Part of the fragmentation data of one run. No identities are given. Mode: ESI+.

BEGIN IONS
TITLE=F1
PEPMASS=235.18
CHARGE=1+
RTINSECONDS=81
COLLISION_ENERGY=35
85.92 100
86.90 4
END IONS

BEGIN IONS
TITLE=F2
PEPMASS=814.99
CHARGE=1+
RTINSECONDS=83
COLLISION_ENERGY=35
439.83 100
437.91 92
441.82 24
343.86 20
345.88 18
438.89 17
531.86 13
533.71 12
440.86 12
533.93 12
241.96 9
457.50 8
619.02 6
616.99 5
455.41 5
347.77 4
616.81 4
737.68 4
535.89 4
242.26 3
456.64 3
243.96 3
456.99 3
535.49 3
609.31 3
532.72 2
804.80 2
342.00 2
END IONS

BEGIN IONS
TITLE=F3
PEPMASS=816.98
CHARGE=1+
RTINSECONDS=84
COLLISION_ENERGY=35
439.86 100
437.85 43
441.93 42
440.91 22
345.92 16
533.88 15
343.84 10
438.80 8
347.95 8
242.03 8
535.89 7
457.36 7
533.59 7
531.85 6
619.02 6
243.92 6
534.82 5
442.90 4
443.90 4
616.97 4
620.99 3
456.96 3
720.79 3
259.71 3
459.32 3
455.43 3
341.89 3
532.90 3
END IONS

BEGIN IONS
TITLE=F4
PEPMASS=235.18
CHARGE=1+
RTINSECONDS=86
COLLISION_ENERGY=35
85.95 100
86.94 6
END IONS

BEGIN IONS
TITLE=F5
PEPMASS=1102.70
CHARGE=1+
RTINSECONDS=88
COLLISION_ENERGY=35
665.22 100
666.22 37
1043.35 33
647.17 28
1044.41 26
1083.51 16
648.18 14
892.33 14
1084.69 12
485.23 12
486.22 10
1084.38 10
834.14 8
893.36 7
504.04 7
667.28 6
607.30 6
667.07 6
1045.29 5
338.94 5
598.23 5
859.31 5
1085.63 5
632.15 5
859.06 5
891.35 4
1085.31 4
339.20 4
END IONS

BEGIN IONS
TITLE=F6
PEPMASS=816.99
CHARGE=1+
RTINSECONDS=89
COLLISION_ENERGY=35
439.90 100
441.90 47
437.90 45
440.92 22
533.89 16
345.95 15
343.87 10
438.97 9
241.94 9
438.73 8
535.86 8
347.87 7
457.72 6
442.93 6
457.40 6
786.44 6
243.98 6
531.91 5
534.96 5
443.96 5
620.87 4
618.99 4
455.41 4
346.99 4
620.09 3
443.74 3
459.44 3
617.13 3
END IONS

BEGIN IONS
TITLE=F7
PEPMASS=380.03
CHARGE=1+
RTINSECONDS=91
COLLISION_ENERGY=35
311.79 100
310.87 42
312.85 14
309.86 11
END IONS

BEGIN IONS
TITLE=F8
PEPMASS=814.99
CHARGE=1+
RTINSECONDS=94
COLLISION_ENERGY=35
439.90 100
437.92 79
441.86 24
343.88 16
438.89 15
533.88 15
531.87 14
345.82 13
440.83 10
241.86 8
533.65 7
455.40 6
617.09 5
457.34 5
457.68 5
616.91 5
347.87 5
243.95 5
455.11 5
619.05 4
535.77 4
618.83 4
341.91 4
346.82 3
456.32 3
534.83 3
720.56 2
286.74 2
END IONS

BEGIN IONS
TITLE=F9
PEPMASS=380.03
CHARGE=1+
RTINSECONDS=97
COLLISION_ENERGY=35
311.86 100
310.87 41
312.83 13
309.87 12
END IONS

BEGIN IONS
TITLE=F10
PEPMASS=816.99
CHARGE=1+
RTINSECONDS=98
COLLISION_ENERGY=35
439.85 100
437.90 42
441.87 39
345.83 16
533.81 13
440.85 13
343.88 12
438.82 8
348.00 7
241.96 7
535.90 7
457.50 6
457.28 6
244.04 5
619.05 5
531.78 5
531.99 4
786.41 4
442.91 3
444.13 3
621.06 3
259.99 3
455.40 3
443.86 3
535.13 3
457.81 3
443.14 3
344.68 2
END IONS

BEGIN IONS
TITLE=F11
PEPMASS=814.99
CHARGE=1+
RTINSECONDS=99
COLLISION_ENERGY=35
439.88 100
437.88 88
441.86 28
343.87 20
533.91 17
531.99 15
531.80 14
438.84 14
345.85 12
241.93 11
619.01 10
440.91 8
457.55 8
720.81 7
347.87 6
341.90 6
617.13 6
457.36 5
455.64 5
790.23 4
616.83 4
455.31 4
243.96 4
259.68 4
456.91 3
403.69 3
459.36 3
738.91 3
END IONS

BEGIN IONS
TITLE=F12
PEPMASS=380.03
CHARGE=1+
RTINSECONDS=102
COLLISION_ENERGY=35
311.83 100
310.88 41
312.86 13
309.89 13
END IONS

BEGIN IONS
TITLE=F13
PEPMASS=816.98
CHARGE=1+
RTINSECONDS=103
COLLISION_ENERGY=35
439.90 100
441.87 35
437.95 33
440.90 22
345.92 18
343.94 11
533.92 11
242.00 10
438.91 9
347.87 7
618.98 6
442.89 6
535.87 6
243.95 5
620.95 5
531.75 5
457.61 4
457.32 4
457.06 4
341.87 3
619.95 3
455.25 3
617.01 2
459.43 2
458.32 2
532.84 2
443.81 2
455.65 2
END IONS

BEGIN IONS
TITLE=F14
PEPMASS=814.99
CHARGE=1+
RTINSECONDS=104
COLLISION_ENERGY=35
439.86 100
437.82 76
441.87 23
345.86 19
343.82 17
241.99 12
438.82 11
440.94 11
531.88 10
533.94 9
244.04 8
617.00 7
457.50 7
618.97 6
533.65 6
455.36 6
457.28 5
619.17 5
455.86 5
347.86 4
457.10 4
455.63 4
620.91 3
341.81 3
738.19 3
532.90 3
344.67 3
339.86 2
END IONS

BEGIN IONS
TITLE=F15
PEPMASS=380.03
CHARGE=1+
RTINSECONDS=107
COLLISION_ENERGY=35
311.91 100
310.90 42
312.86 13
309.90 12
339.72 2
338.78 2
END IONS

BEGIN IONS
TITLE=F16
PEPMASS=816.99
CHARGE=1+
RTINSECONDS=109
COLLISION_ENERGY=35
439.89 100
437.92 43
441.85 40
345.87 18
440.91 15
533.91 14
440.70 12
343.83 11
241.90 8
347.87 7
438.91 7
442.90 6
531.88 6
618.99 6
457.39 5
457.68 5
455.37 5
535.78 4
243.91 3
620.94 3
536.03 3
244.08 3
443.84 3
617.01 3
532.14 3
457.03 3
342.00 3
777.60 2
END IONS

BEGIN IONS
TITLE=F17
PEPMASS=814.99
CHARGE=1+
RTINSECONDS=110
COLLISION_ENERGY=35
439.91 100
437.89 73
441.91 24
343.86 19
531.86 16
345.88 13
440.91 13
533.90 12
438.90 10
457.32 8
241.95 7
457.59 7
619.10 5
243.87 4
616.89 4
455.51 4
455.71 3
535.95 3
620.93 3
455.19 3
347.83 3
456.69 3
533.09 3
803.97 3
720.60 3
721.00 2
738.20 2
348.03 2
END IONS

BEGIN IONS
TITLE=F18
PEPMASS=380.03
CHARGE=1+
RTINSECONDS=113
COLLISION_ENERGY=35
311.89 100
310.87 38
312.85 14
309.92 11
END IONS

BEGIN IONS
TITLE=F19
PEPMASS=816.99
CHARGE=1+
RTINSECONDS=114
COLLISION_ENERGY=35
439.87 100
441.92 53
437.86 46
345.83 27
533.85 21
440.94 21
343.85 14
618.89 9
242.04 9
531.85 8
347.95 8
438.83 7
536.00 6
443.99 6
535.79 6
455.50 6
457.59 6
620.96 6
621.19 6
786.37 5
440.54 5
442.91 5
535.08 5
532.08 5
443.09 5
786.22 5
457.15 5
455.27 5
END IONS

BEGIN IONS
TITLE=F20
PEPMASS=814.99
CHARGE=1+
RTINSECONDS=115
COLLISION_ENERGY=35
439.90 100
437.89 85
441.88 25
345.91 18
343.74 16
533.95 15
343.94 14
438.83 14
531.93 10
241.92 9
440.84 8
455.47 7
618.86 6
619.07 5
738.18 5
531.65 5
535.86 5
457.45 5
457.23 5
616.92 5
259.81 4
457.63 4
243.85 4
738.76 4
341.86 3
620.86 3
720.83 3
354.94 3
END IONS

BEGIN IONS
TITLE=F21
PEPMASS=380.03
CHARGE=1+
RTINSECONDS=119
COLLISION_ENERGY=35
311.82 100
310.87 38
309.87 13
312.88 11
END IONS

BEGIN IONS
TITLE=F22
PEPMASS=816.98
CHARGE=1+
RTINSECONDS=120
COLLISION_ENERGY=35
439.87 100
437.91 48
441.91 45
533.86 18
345.86 16
440.92 14
242.01 9
347.83 6
343.86 6
457.63 6
619.01 6
531.81 6
438.83 6
344.05 5
457.31 5
244.03 5
616.99 4
443.88 4
535.82 4
346.92 4
459.63 3
442.87 3
621.02 3
680.31 3
459.42 3
438.45 3
341.86 2
534.80 2
END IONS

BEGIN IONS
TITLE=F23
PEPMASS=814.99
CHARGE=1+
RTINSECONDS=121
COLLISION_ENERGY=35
439.86 100
437.92 82
441.81 31
343.91 15
345.84 15
438.90 14
533.87 13
531.91 13
440.83 11
241.87 11
455.24 7
243.98 6
347.83 6
617.02 6
619.01 5
535.86 5
455.50 5
457.20 5
457.61 4
738.83 4
616.80 4
344.73 4
618.80 3
341.95 3
619.91 3
731.45 3
620.78 2
532.94 2
END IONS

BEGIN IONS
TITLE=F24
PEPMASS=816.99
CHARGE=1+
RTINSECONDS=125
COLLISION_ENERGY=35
439.91 100
437.91 42
441.90 41
345.87 21
440.95 18
533.86 12
343.91 11
534.08 9
438.88 9
347.81 8
241.98 7
531.89 6
619.03 5
244.07 5
457.61 5
443.86 5
535.88 4
459.58 4
442.94 4
713.49 4
534.92 3
620.84 3
457.34 3
618.77 3
786.27 3
346.84 3
455.50 3
722.67 3
END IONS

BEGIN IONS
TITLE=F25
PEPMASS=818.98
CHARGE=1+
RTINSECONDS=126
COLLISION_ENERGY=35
439.86 100
441.86 75
345.91 23
438.05 22
443.90 19
440.88 18
442.87 16
535.96 14
533.74 14
533.94 14
437.79 12
347.90 11
241.91 10
534.89 7
621.09 7
243.97 7
620.93 7
786.19 6
438.94 6
786.35 6
343.91 5
343.74 5
459.49 5
457.54 4
537.88 4
619.01 4
787.01 4
457.36 4
END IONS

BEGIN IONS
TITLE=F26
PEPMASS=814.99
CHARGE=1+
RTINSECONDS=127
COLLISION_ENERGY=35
439.86 100
437.85 94
441.87 23
438.82 19
533.83 18
531.83 17
345.79 17
343.80 14
241.98 13
619.00 10
440.87 9
457.56 9
738.15 7
617.11 7
455.51 6
616.80 6
535.81 5
534.89 5
341.74 5
440.56 4
621.02 4
347.68 4
531.50 3
288.86 3
347.88 3
532.87 3
401.84 3
342.12 3
END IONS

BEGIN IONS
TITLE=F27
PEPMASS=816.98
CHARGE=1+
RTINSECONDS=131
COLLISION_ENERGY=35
439.82 100
437.83 51
441.87 48
440.90 20
533.91 19
345.86 17
343.84 13
241.88 9
618.93 9
535.82 8
438.86 8
347.88 7
244.04 6
457.31 6
455.59 5
531.95 5
442.83 4
457.58 4
532.94 4
736.22 3
621.00 3
456.81 3
443.98 3
534.89 3
617.87 3
344.91 3
309.90 3
459.35 3
END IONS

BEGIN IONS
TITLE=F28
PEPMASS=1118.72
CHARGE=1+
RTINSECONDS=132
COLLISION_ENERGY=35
1101.37 100
1101.11 67
1098.54 32
941.42 19
1087.21 17
913.53 14
1099.76 12
648.12 11
1084.78 10
662.27 10
1052.87 9
1101.96 9
1082.73 9
1055.70 8
1081.88 8
928.30 7
1083.55 7
1026.68 6
1072.75 6
900.50 4
789.18 4
608.21 4
666.18 4
929.68 4
END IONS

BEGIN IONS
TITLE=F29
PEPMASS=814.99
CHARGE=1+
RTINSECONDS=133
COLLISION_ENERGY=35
439.83 100
437.87 87
441.92 18
241.90 15
345.92 14
343.81 13
531.80 13
533.84 12
438.82 11
440.99 8
440.78 8
457.39 7
347.87 7
344.09 6
617.01 6
457.63 6
618.97 5
456.64 5
619.16 5
621.09 5
341.86 4
455.52 4
535.04 4
790.82 4
243.90 4
401.83 4
720.73 3
455.17 3
END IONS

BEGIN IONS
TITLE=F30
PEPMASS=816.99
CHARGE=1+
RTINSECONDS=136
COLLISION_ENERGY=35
439.88 100
437.92 40
441.82 40
345.81 18
533.90 15
440.84 13
438.94 10
442.82 7
531.89 7
535.79 7
534.78 6
343.89 6
443.93 6
242.02 6
618.99 5
347.95 5
457.72 5
343.65 5
620.96 5
243.99 5
438.68 4
347.64 4
457.19 4
786.54 4
455.46 4
341.78 3
736.14 3
533.05 3
END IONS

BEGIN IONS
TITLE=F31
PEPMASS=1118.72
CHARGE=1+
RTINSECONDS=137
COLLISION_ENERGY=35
1101.51 100
1101.23 66
1100.99 59
1028.81 34
706.76 22
1099.40 16
1041.06 15
1100.55 15
1037.76 15
1083.15 14
609.30 13
1003.48 12
1072.15 11
915.04 11
1069.68 10
391.21 9
909.04 9
610.14 8
1070.86 8
982.78 8
1073.55 8
508.85 7
1071.22 4
943.77 3
END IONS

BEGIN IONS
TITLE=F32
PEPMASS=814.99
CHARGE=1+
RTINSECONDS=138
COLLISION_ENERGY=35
439.85 100
437.88 90
441.83 29
533.82 17
345.88 14
534.03 14
343.76 13
241.97 12
440.86 12
438.87 10
531.96 9
457.57 7
455.46 6
619.06 6
243.97 6
441.16 6
457.37 5
347.92 5
616.99 5
804.73 5
456.54 4
341.93 4
737.78 4
531.54 3
681.72 3
532.85 3
339.92 3
620.94 3
END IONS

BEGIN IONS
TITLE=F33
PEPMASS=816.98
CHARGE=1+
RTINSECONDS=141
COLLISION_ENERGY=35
439.91 100
441.88 42
437.91 41
440.91 15
345.95 14
343.90 11
533.84 9
347.88 8
619.01 7
241.97 7
535.89 6
457.28 6
438.83 6
243.88 6
457.59 6
531.84 6
616.89 4
459.56 4
443.94 4
442.90 4
443.77 4
621.02 3
455.58 3
619.26 3
618.73 3
455.32 2
534.81 2
786.37 2
END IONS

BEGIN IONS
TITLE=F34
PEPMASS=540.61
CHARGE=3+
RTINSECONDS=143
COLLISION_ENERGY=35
736.32 100
736.73 89
737.27 36
491.16 19
737.68 16
491.50 14
509.52 10
509.72 9
497.71 8
509.97 8
525.45 8
679.89 7
525.82 7
582.54 5
626.18 5
498.17 3
456.13 3
526.24 3
482.17 2
728.28 2
489.55 2
522.82 2
556.10 2
END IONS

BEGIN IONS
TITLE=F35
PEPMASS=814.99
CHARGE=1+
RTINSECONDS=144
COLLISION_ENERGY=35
437.93 100
439.82 95
441.88 24
345.83 21
343.83 20
438.91 18
242.01 14
533.91 14
440.83 13
531.95 10
616.93 7
347.86 7
618.96 6
804.20 6
455.40 6
457.47 6
341.95 6
441.18 6
441.40 5
244.04 5
737.78 5
738.64 5
804.60 4
455.10 4
535.64 3
534.91 3
535.86 3
344.80 3
END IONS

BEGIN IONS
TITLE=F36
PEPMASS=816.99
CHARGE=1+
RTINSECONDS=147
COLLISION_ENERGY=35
439.83 100
441.82 44
437.89 38
345.86 20
533.91 14
343.90 13
440.81 12
347.91 8
535.78 7
241.88 7
618.92 7
438.82 7
243.98 6
457.82 6
457.56 6
442.87 5
536.08 5
531.84 4
532.03 4
722.91 4
457.21 3
443.99 3
459.69 3
617.19 3
346.82 3
534.89 3
443.70 3
404.05 3
END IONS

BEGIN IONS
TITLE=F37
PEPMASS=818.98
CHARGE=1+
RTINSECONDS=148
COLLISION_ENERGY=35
439.87 100
441.92 95
345.86 26
440.90 24
437.91 21
442.90 21
443.85 19
533.91 18
535.90 17
347.83 16
438.97 11
457.46 11
343.83 8
786.37 7
243.83 6
620.92 6
244.08 5
241.95 5
459.33 5
534.82 5
736.17 4
536.96 4
455.35 4
618.95 4
349.98 4
724.76 4
623.00 4
344.80 4
END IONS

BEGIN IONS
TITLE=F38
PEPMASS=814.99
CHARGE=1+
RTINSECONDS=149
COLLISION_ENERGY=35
439.86 100
437.91 90
441.85 22
343.82 22
345.89 14
531.90 13
438.88 13
440.85 12
533.90 10
241.99 9
535.80 7
457.51 6
804.27 6
347.91 5
618.87 5
617.02 5
457.75 4
341.86 4
617.25 4
737.86 3
455.52 3
738.73 3
243.85 3
455.79 3
738.31 3
534.79 3
401.87 3
532.81 3
END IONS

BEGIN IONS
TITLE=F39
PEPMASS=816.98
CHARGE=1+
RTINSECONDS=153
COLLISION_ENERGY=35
439.86 100
437.90 52
441.91 46
345.96 24
440.93 22
533.90 16
343.91 13
241.95 10
457.21 9
438.94 8
438.74 8
347.89 8
443.91 7
442.91 6
457.55 6
531.86 6
455.46 5
620.90 5
535.92 4
720.79 4
534.88 4
618.99 4
786.48 4
532.95 3
619.26 3
459.29 3
786.24 3
244.03 3
END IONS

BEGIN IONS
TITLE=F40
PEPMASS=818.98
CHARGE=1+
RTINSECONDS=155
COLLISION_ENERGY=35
439.84 100
441.83 88
345.86 26
440.91 22
437.93 22
443.88 17
347.86 16
535.80 12
442.83 11
533.95 10
243.99 10
343.86 9
438.85 9
443.08 8
536.09 7
241.84 7
459.39 7
618.93 6
786.34 6
457.33 5
457.72 4
746.18 4
771.03 4
621.08 3
620.87 3
620.64 3
535.01 3
318.95 3
END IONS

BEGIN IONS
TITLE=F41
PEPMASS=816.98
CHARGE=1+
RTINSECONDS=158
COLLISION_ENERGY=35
439.94 100
437.91 50
441.90 44
345.93 19
440.90 16
533.95 14
343.90 9
241.88 9
443.87 9
347.92 7
531.89 7
439.01 7
619.08 6
457.47 6
243.92 5
534.83 4
535.72 4
620.97 4
442.86 3
616.97 3
457.09 3
532.95 3
455.45 3
346.91 3
535.95 3
459.59 2
786.30 2
535.20 2
END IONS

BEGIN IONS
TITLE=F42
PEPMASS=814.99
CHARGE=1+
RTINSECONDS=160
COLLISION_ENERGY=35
439.85 100
437.82 83
441.91 31
345.92 17
533.84 16
343.83 14
531.87 11
438.81 10
440.85 10
241.90 7
616.87 6
243.90 5
441.14 5
455.06 5
455.54 5
457.28 5
532.89 5
455.32 4
619.15 4
618.92 4
347.91 4
536.04 4
535.70 4
457.60 4
344.95 3
617.08 3
796.37 3
720.85 2
END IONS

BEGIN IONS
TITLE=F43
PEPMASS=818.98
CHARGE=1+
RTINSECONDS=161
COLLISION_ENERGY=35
439.91 100
441.89 94
440.86 21
437.87 21
443.85 18
345.92 18
533.99 15
442.87 14
347.82 14
535.96 11
535.73 10
241.91 8
457.43 7
459.63 7
343.87 7
244.00 6
344.08 6
621.02 6
786.35 5
618.99 5
459.37 5
438.89 5
536.97 4
744.33 3
786.89 3
458.54 3
532.95 3
620.14 3
END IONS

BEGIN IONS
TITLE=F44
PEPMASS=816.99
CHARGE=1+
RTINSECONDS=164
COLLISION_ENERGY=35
439.91 100
441.90 51
437.86 33
440.89 18
533.89 17
345.99 17
343.84 11
438.93 10
243.92 8
531.96 8
618.99 7
535.83 7
241.95 6
457.58 6
347.91 6
443.88 6
457.28 6
442.99 5
455.32 5
535.59 5
534.73 5
621.18 4
620.92 4
532.72 3
456.75 3
341.80 3
616.91 3
532.95 3
END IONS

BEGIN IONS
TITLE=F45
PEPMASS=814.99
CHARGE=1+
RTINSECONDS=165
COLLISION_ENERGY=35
439.95 100
437.91 88
441.79 25
441.99 25
345.88 21
533.91 19
343.95 17
438.95 14
241.89 11
440.81 9
457.38 8
531.68 7
457.10 7
441.03 6
341.91 6
531.96 6
244.04 5
616.98 5
619.12 5
455.67 4
804.26 4
739.14 4
786.03 4
288.78 4
534.92 3
769.55 3
618.80 3
344.90 3
END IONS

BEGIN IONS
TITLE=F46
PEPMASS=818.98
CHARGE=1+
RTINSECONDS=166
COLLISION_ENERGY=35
441.93 100
439.88 87
345.94 25
442.87 20
440.91 19
437.88 18
443.92 18
347.84 14
533.86 13
457.41 10
535.93 8
343.92 8
457.63 8
535.65 8
243.90 7
241.97 7
459.61 6
459.24 6
621.10 6
346.92 5
535.01 5
457.04 5
618.91 5
786.78 4
736.85 4
538.00 4
342.10 4
786.41 4
END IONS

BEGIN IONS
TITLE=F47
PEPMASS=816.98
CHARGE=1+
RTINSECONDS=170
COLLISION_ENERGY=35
439.86 100
441.84 37
437.90 37
345.86 18
440.89 16
533.92 13
438.80 9
443.88 8
457.72 7
535.79 7
343.81 6
531.88 6
457.29 6
619.03 6
243.94 5
459.39 5
347.87 5
620.97 5
242.04 4
346.81 4
348.09 4
439.08 4
442.85 4
534.80 3
533.01 3
744.41 3
459.13 3
344.80 2
END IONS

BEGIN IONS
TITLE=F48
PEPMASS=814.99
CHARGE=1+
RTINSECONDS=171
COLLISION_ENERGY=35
439.89 100
437.87 82
441.91 23
345.94 14
438.82 14
343.91 13
533.89 11
440.90 11
241.99 9
241.79 8
531.94 8
457.55 7
531.70 7
535.86 7
457.25 7
341.87 5
243.87 4
804.20 4
616.86 4
617.12 3
347.90 3
618.91 3
455.31 3
455.65 3
619.08 3
738.68 3
534.96 2
534.83 2
END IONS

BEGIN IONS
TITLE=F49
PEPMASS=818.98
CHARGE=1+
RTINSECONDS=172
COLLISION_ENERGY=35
439.90 100
441.90 99
443.83 22
345.93 19
440.91 18
535.85 15
533.83 15
438.02 14
437.80 14
347.90 14
442.92 9
618.92 9
457.40 8
241.91 7
243.99 7
620.95 6
438.83 6
343.83 5
459.56 5
459.36 5
444.77 4
786.81 4
349.80 3
459.01 3
778.22 3
736.51 3
534.67 3
537.05 3
END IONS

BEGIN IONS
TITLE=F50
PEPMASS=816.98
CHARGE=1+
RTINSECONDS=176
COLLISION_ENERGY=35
439.91 100
441.90 51
437.90 40
345.92 18
440.90 15
533.86 13
343.93 8
535.83 8
241.98 8
457.49 7
438.93 6
443.78 6
347.83 6
619.02 6
243.96 6
259.85 5
786.40 5
616.86 5
534.80 4
442.85 4
457.17 4
533.09 4
344.91 4
459.31 3
455.74 3
531.76 3
455.24 3
531.99 3
END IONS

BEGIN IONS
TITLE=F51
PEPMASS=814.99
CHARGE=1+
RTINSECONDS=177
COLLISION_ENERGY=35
439.90 100
437.91 80
441.92 26
345.89 19
241.95 14
343.92 13
438.91 12
533.95 11
440.88 10
531.87 10
616.92 6
531.63 6
341.93 5
737.72 5
457.28 5
455.44 5
457.56 5
347.91 4
243.97 4
533.52 4
536.04 3
738.64 3
344.82 3
618.87 3
532.17 3
455.00 3
535.78 3
619.26 2
END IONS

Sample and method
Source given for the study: Lotus japonicus
Mass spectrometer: LTQ-FT (Thermo Fisher Scientific)
This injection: tissue: stem; organism: Lotus japonicus; ecotype: MG-20
Project: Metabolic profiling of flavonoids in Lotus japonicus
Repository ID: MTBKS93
